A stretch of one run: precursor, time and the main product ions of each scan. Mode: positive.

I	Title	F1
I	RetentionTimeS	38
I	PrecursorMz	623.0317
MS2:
623.032|100, 540.004|82, 477.985|32, 558.015|29, 475.989|19, 393.963|18,
455.984|15, 415.965|12, 413.970|12, 541.006|10, 331.944|10, 351.951|7,
289.931|6, 457.979|4

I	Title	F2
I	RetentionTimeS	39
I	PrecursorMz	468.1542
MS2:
100.083|100, 214.036|61, 196.023|54, 107.057|24, 367.034|22, 171.986|15,
215.039|7, 385.046|6, 143.037|6, 197.027|6, 356.130|6, 312.984|5,
153.974|5, 101.085|5

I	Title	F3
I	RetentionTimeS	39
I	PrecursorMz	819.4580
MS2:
178.102|100, 501.256|27, 179.105|11, 502.259|9, 819.455|8, 326.130|5,
390.231|4, 194.061|4, 291.194|4, 319.191|3, 483.245|3, 88.044|3,
386.189|3

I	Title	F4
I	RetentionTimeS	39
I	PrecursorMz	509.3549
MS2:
509.356|100, 382.251|38, 113.032|16, 144.078|15, 507.253|11, 383.255|11,
100.083|11, 146.094|9, 477.327|7, 126.064|4, 478.325|3, 366.252|3,
379.291|3, 145.080|2

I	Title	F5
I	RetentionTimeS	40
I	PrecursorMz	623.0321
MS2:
623.032|100, 540.004|87, 477.985|33, 558.015|29, 393.964|22, 475.990|19,
455.983|17, 415.967|13, 413.971|12, 331.944|11, 541.007|10, 351.951|8,
289.931|6, 457.979|6

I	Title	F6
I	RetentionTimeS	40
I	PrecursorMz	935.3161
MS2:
100.083|100, 935.316|38, 899.339|35, 901.338|16, 900.343|13, 902.340|7,
101.086|7, 591.083|3, 327.219|3, 214.035|3, 85.057|2

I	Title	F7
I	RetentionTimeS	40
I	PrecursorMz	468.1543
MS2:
100.083|100, 214.036|52, 196.023|48, 107.057|19, 367.034|17, 171.985|14,
197.028|9, 385.045|7, 215.039|6, 143.038|6, 148.088|5, 101.086|5,
140.082|5, 153.973|4

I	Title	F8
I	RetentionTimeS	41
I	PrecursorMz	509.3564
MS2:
509.355|100, 382.253|34, 144.077|16, 113.032|12, 507.252|11, 100.082|10,
146.094|7, 383.259|5, 366.256|5, 126.064|4, 477.323|4, 379.287|4,
507.351|4, 217.993|3

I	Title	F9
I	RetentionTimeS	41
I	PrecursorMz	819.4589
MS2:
178.101|100, 501.257|34, 179.104|13, 502.260|11, 819.452|10, 319.191|6,
386.184|5, 326.132|3, 483.248|3, 88.043|3, 327.131|3, 390.238|3,
801.447|3, 503.263|2

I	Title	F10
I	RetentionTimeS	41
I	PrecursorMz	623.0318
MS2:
623.032|100, 540.004|90, 477.986|36, 558.015|29, 393.964|22, 475.989|21,
455.983|17, 413.971|13, 415.967|12, 331.945|11, 541.006|10, 351.951|8,
289.930|7, 457.978|6

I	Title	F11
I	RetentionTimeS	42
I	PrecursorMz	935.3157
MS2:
100.083|100, 899.340|41, 935.316|36, 901.336|18, 900.344|14, 902.346|8,
101.085|7, 555.102|3, 214.035|3, 435.250|3, 196.021|3, 591.084|3,
267.194|3, 178.102|2

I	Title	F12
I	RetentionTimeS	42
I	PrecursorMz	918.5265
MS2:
663.377|100, 178.102|73, 391.253|71, 664.378|37, 419.250|26, 637.360|23,
392.255|22, 918.529|22, 900.517|19, 566.322|17, 353.196|16, 440.249|16,
901.521|13, 320.176|10

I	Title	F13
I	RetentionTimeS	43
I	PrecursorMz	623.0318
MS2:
623.032|100, 540.004|83, 477.985|34, 558.015|26, 393.963|19, 475.989|19,
455.983|17, 415.966|11, 413.971|11, 331.944|10, 541.007|8, 351.950|8,
289.931|5, 457.977|5

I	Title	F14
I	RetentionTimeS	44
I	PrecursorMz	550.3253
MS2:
100.082|100, 306.137|42, 131.023|37, 307.141|21, 199.162|16, 550.321|12,
227.158|7, 176.087|6, 279.144|6, 114.102|6, 406.250|5, 493.997|5,
132.029|4, 103.025|4

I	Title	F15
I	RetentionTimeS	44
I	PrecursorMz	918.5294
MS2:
663.375|100, 178.102|85, 391.251|74, 664.381|60, 419.245|35, 637.358|26,
566.319|19, 901.517|18, 918.526|17, 353.200|15, 681.391|13, 420.250|12,
327.158|12, 638.352|8

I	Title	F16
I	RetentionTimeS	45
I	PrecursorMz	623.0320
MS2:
623.032|100, 540.004|89, 477.985|34, 558.015|28, 475.990|21, 393.963|20,
455.983|18, 415.967|13, 413.970|13, 331.943|10, 541.007|10, 351.951|7,
289.930|6, 457.978|6

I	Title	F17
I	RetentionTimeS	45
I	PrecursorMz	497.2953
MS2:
497.295|100, 343.189|24, 344.194|5, 495.276|5, 361.199|4, 341.172|1,
362.209|1

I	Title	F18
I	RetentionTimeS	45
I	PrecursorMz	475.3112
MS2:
168.080|100, 185.109|59, 321.207|50, 136.051|48, 322.209|14, 153.079|13,
169.084|11, 339.220|10, 186.112|7, 109.073|6, 289.178|3, 137.053|3,
100.084|3, 319.191|3

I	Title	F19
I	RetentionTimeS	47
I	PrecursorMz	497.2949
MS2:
497.295|100, 343.190|24, 361.200|7, 344.193|5, 495.277|5, 362.207|2,
359.185|1, 345.206|1, 341.177|1, 342.158|1

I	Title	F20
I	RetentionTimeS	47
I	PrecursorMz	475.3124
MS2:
168.080|100, 185.108|53, 321.206|51, 136.051|48, 339.217|21, 153.079|10,
322.212|10, 169.084|8, 109.074|7, 186.113|7, 137.055|6, 107.056|3,
127.085|3, 350.259|3

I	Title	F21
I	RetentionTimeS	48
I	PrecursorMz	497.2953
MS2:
497.295|100, 361.201|16, 343.190|11, 495.279|7, 344.192|4, 362.204|3,
359.187|1, 341.170|1, 360.194|1

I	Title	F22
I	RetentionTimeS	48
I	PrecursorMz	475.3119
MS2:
168.080|100, 185.108|57, 136.051|53, 339.219|45, 321.207|32, 169.084|12,
340.220|11, 322.210|7, 109.073|7, 153.078|7, 127.085|5, 186.112|4,
137.052|3, 138.058|2

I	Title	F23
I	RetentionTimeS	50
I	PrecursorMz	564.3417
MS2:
306.137|100, 114.100|92, 100.083|46, 437.238|45, 131.024|43, 564.341|25,
307.140|23, 86.065|17, 438.240|13, 142.062|10, 114.064|9, 115.103|7,
176.086|5, 101.087|4

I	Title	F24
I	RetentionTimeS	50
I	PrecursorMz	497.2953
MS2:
497.295|100, 361.202|23, 344.193|11, 495.278|9, 343.189|8, 362.205|4,
359.182|3, 345.199|3, 363.207|1, 494.272|1, 437.185|1, 360.175|1

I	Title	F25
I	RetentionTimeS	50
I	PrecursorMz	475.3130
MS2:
168.080|100, 339.219|75, 185.108|65, 136.051|57, 340.219|24, 169.084|22,
321.207|17, 114.100|14, 127.084|13, 153.078|13, 186.112|10, 109.072|9,
322.212|7, 337.201|6

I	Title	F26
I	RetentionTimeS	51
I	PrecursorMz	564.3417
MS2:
306.137|100, 131.024|49, 100.083|48, 437.238|43, 86.065|25, 307.141|24,
114.100|16, 564.341|16, 114.064|13, 438.241|12, 142.062|11, 176.086|6,
132.027|5, 101.086|3

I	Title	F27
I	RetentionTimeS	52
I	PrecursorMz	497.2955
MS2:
497.295|100, 361.201|19, 344.192|16, 343.189|9, 495.279|6, 362.202|5,
359.182|4, 345.193|4, 437.186|3, 494.271|3, 438.193|2

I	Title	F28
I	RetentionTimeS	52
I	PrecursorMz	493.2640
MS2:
343.190|100, 344.192|24, 493.263|12, 491.247|8, 361.201|8, 341.174|4,
168.081|3, 345.194|3, 339.223|2, 136.053|2

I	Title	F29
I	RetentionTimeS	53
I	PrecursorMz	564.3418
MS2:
306.137|100, 437.238|44, 131.024|41, 100.083|41, 307.140|23, 86.065|21,
564.341|15, 438.241|13, 114.064|12, 142.062|10, 114.100|5, 132.027|4,
176.087|4, 101.086|4

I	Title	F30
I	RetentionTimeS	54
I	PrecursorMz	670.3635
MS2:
276.110|100, 248.114|68, 516.303|34, 164.085|22, 403.216|20, 100.083|17,
277.111|15, 249.117|11, 517.304|11, 432.280|10, 389.197|5, 390.202|4,
404.218|4, 639.245|4

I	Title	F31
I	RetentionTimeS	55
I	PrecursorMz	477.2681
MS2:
477.269|100, 343.189|12, 475.253|5, 114.100|4, 100.084|4, 168.080|2,
344.181|2, 474.300|2, 185.109|1, 136.051|1, 328.163|1, 475.309|1,
131.023|1, 119.058|1

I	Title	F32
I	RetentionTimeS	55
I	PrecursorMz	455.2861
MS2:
168.080|100, 185.109|30, 136.051|25, 321.208|24, 79.022|19, 169.085|13,
135.055|10, 95.020|9, 105.041|9, 91.023|7, 322.209|5, 186.113|5,
153.081|5, 137.056|5

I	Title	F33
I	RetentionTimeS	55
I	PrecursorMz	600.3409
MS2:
600.340|100, 277.175|45, 328.121|39, 114.101|17, 164.045|16, 329.123|9,
346.133|9, 154.061|8, 278.179|7, 347.138|7, 487.217|7, 306.138|6,
131.023|6, 295.187|3

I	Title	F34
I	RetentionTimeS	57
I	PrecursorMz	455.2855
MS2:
168.081|100, 136.051|27, 185.108|26, 169.085|16, 321.207|14, 79.022|14,
91.023|14, 107.057|11, 95.019|10, 135.056|8, 105.044|6, 137.057|5,
322.210|5, 119.035|4

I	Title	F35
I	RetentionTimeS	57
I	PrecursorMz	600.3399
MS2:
600.339|100, 277.176|36, 328.120|28, 114.101|15, 346.133|14, 164.046|12,
329.123|11, 154.060|10, 278.178|7, 295.190|6, 115.102|6, 306.133|6,
487.219|6, 131.025|6

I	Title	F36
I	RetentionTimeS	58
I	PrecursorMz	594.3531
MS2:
114.100|100, 158.095|53, 306.138|28, 168.080|26, 131.024|25, 594.353|19,
210.130|13, 140.083|11, 115.103|9, 307.139|6, 159.098|6, 182.134|5,
289.201|4, 176.086|4

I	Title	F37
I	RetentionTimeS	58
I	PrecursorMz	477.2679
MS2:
477.268|100, 100.083|17, 343.189|12, 168.079|7, 321.157|6, 474.300|6,
475.258|5, 353.188|5, 475.303|5, 185.108|4, 101.086|3, 136.051|3,
323.220|3, 344.197|2

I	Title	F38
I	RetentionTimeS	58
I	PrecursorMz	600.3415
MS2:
600.340|100, 328.121|36, 277.176|35, 114.100|18, 154.061|14, 329.125|12,
164.046|12, 346.131|9, 278.183|9, 131.021|7, 295.185|6, 306.139|6,
182.096|4, 165.050|4

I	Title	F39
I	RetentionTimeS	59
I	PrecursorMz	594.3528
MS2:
114.100|100, 158.095|49, 131.023|29, 168.080|25, 306.137|23, 594.352|20,
210.131|11, 140.082|11, 115.104|10, 307.141|7, 182.134|6, 289.199|5,
211.136|4, 176.085|4

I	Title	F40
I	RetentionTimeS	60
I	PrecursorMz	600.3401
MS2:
600.342|100, 328.120|32, 114.099|29, 277.176|28, 164.046|14, 329.123|13,
115.105|10, 278.179|10, 346.135|10, 154.060|10, 158.095|9, 306.138|7,
131.023|7, 487.216|6

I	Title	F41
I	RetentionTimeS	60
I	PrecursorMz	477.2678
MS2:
477.267|100, 168.081|36, 100.082|29, 323.225|25, 136.052|23, 343.188|23,
185.111|21, 474.296|10, 321.158|9, 353.181|9, 146.096|7, 101.086|6,
153.081|6, 169.087|6

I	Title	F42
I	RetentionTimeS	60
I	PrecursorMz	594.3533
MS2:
114.100|100, 158.095|43, 131.023|28, 306.137|25, 168.080|23, 594.353|16,
210.131|11, 140.082|10, 115.104|8, 307.140|6, 182.134|5, 211.137|4,
86.065|4, 159.097|4

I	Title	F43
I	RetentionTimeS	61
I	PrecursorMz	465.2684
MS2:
465.268|100, 343.190|17, 329.173|12, 116.043|4, 441.252|4, 100.082|4,
168.026|3, 330.175|3, 344.193|3, 463.257|3, 136.041|2, 292.157|2,
121.039|1, 462.243|1

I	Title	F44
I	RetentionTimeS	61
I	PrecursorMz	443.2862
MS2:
168.080|100, 185.109|51, 136.050|47, 321.205|21, 307.189|13, 169.084|8,
186.112|6, 153.080|5, 308.194|5, 275.164|3, 322.209|3, 137.055|3,
81.039|2, 95.055|2

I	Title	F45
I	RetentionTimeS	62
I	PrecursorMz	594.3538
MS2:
114.100|100, 158.095|46, 131.024|29, 168.080|25, 306.138|25, 594.354|18,
210.130|11, 140.082|11, 115.104|8, 307.141|6, 86.065|5, 289.200|4,
182.134|4, 211.136|4

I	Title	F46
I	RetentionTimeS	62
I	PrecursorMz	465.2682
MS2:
465.267|100, 343.191|19, 329.171|14, 100.083|5, 136.038|5, 344.192|4,
292.166|4, 208.065|3, 137.019|3, 116.042|3, 441.248|2, 330.177|2,
114.992|2, 442.253|2

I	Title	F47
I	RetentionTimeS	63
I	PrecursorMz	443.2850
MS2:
168.080|100, 185.108|69, 136.051|65, 307.192|37, 153.080|24, 321.207|24,
169.086|13, 186.113|11, 322.208|9, 137.054|7, 308.191|6, 95.054|4,
100.083|4, 309.192|4

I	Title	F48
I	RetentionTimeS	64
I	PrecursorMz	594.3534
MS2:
114.100|100, 158.095|37, 131.023|28, 306.137|23, 168.080|22, 594.352|15,
210.130|11, 140.082|9, 115.104|8, 307.142|6, 159.098|5, 211.137|4,
182.133|4, 86.064|3

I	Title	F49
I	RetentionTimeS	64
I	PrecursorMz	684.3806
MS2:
276.110|100, 150.068|54, 403.216|22, 248.113|20, 99.014|20, 277.113|14,
164.085|9, 530.317|6, 151.071|6, 404.219|5, 531.321|4, 249.115|4,
278.122|4, 224.148|2

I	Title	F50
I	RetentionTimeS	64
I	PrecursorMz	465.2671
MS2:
465.268|100, 329.174|17, 343.191|10, 330.177|7, 136.036|5, 344.196|4,
100.084|3, 121.038|2, 463.258|2, 182.041|2, 137.020|2, 164.083|2

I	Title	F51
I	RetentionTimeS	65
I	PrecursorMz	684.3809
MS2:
276.110|100, 248.113|50, 150.068|48, 403.216|37, 99.015|18, 164.085|18,
277.113|17, 530.320|13, 404.219|10, 249.116|6, 156.080|5, 531.323|5,
151.071|4, 224.147|3

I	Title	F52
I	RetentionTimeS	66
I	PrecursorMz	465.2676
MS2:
465.268|100, 329.175|20, 136.038|9, 343.191|9, 100.083|8, 168.024|3,
182.093|3, 441.251|3, 105.042|3, 344.181|3, 116.041|3

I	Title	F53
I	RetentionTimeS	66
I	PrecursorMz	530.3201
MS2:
248.113|100, 276.109|84, 164.085|42, 403.216|17, 150.068|17, 277.114|16,
249.116|15, 165.088|9, 156.079|8, 99.015|7, 224.148|6, 404.224|6,
530.315|5, 405.222|4

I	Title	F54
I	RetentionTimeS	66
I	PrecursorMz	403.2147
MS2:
164.085|100, 248.112|42, 150.068|23, 99.014|13, 115.933|9, 190.068|6,
72.903|5, 121.036|5, 276.109|5, 133.945|5, 400.274|5, 162.069|4,
117.935|4, 151.072|4

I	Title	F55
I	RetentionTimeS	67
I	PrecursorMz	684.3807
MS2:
276.110|100, 248.113|88, 403.215|54, 164.085|26, 530.320|21, 277.113|18,
404.219|15, 249.116|14, 150.068|11, 156.079|8, 531.322|8, 99.015|5,
224.147|4, 128.082|3

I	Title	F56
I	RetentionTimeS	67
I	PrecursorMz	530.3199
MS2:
248.114|100, 276.110|60, 164.085|54, 403.217|19, 249.117|15, 277.112|10,
165.087|7, 404.217|5, 150.067|4, 530.316|4, 224.147|3, 156.079|3,
190.064|2

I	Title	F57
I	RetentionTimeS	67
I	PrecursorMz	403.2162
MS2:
164.085|100, 248.113|40, 150.068|11, 165.086|9, 121.039|7, 115.932|6,
276.111|5, 133.945|5, 190.066|5, 249.118|5, 134.948|3, 128.081|3,
156.081|3, 164.961|3

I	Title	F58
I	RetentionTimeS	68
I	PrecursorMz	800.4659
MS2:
142.062|100, 418.174|83, 800.468|74, 782.455|68, 199.125|39, 383.281|37,
531.262|35, 783.460|34, 156.025|30, 333.116|26, 419.177|25, 114.063|24,
697.399|23, 784.460|19

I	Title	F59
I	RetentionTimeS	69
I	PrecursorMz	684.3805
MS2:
248.113|100, 276.110|98, 403.216|58, 164.085|31, 530.320|25, 277.113|18,
249.117|16, 404.219|15, 156.079|9, 531.323|8, 150.068|3, 128.081|3,
165.088|3, 224.148|3

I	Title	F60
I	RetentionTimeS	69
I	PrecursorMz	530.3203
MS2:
248.113|100, 164.085|51, 276.109|50, 249.116|17, 403.216|16, 277.113|9,
404.219|6, 165.089|5, 224.148|4, 530.318|3, 128.081|3, 121.037|2,
190.067|2, 156.078|2

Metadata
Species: Moorena bouillonii
MS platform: impact HD
Extract: dichloromethane-methanol (2:1)
Material: cyanobacterial biomass
Setting: Guam
Latitude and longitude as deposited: 13.45 N, 144.66 E
Shrimp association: shrimp
Data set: Moorena bouillonii extracts
